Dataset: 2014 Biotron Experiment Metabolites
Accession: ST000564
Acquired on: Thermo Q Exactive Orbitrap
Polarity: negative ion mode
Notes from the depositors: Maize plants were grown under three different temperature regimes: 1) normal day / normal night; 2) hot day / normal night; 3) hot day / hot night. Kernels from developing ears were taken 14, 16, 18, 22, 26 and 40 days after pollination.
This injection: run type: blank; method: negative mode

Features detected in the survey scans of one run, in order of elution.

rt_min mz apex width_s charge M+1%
6.75 99.925 2.4e4 23 - -
6.77 83.025 1.3e5 160 - -
6.77 118.927 8.2e4 8 - -
6.77 119.907 3.2e4 35 - -
6.77 130.966 1.6e4 2 - -
6.78 165.894 2.0e4 9 - -
6.78 168.946 1.8e4 3 - -
6.79 146.923 1.1e5 32 - -
6.79 131.035 2.5e4 29 - -
6.79 138.907 1.6e4 6 - -
6.79 148.939 1.9e4 4 - -
6.80 89.024 1.0e5 26 - -
6.81 102.933 1.6e4 4 - -
6.81 118.927 8.4e4 2 - -
6.84 190.904 1.7e4 7 - -
6.84 201.932 2.7e4 40 - -
6.84 130.014 1.7e4 7 - -
6.85 88.004 9.0e4 93 - -
6.85 98.955 2.0e4 6 - -
6.85 142.947 1.9e4 4 - -
6.85 215.868 1.8e4 8 - -
6.85 186.939 1.8e4 3 - -
6.85 198.918 1.6e4 8 - -
6.86 274.885 2.0e4 12 - -
6.86 112.040 2.0e4 12 - -
6.88 111.009 2.1e4 12 - -
6.88 103.920 1.9e4 4 - -
6.88 236.887 1.6e4 7 - -
6.88 113.017 1.9e4 44 - -
6.89 118.927 8.1e4 3 - -
6.89 353.896 3.6e4 145 - -
6.89 182.977 2.0e4 27 - -
6.89 87.925 2.0e4 12 - -
6.90 508.875 2.2e4 6 - -
6.90 309.879 3.0e4 42 - -
6.90 137.024 1.9e4 9 - -
6.91 100.933 1.4e5 20 - -
6.91 291.883 2.9e4 112 - -
6.91 275.879 1.8e4 5 - -
6.92 96.009 2.4e4 4 - -
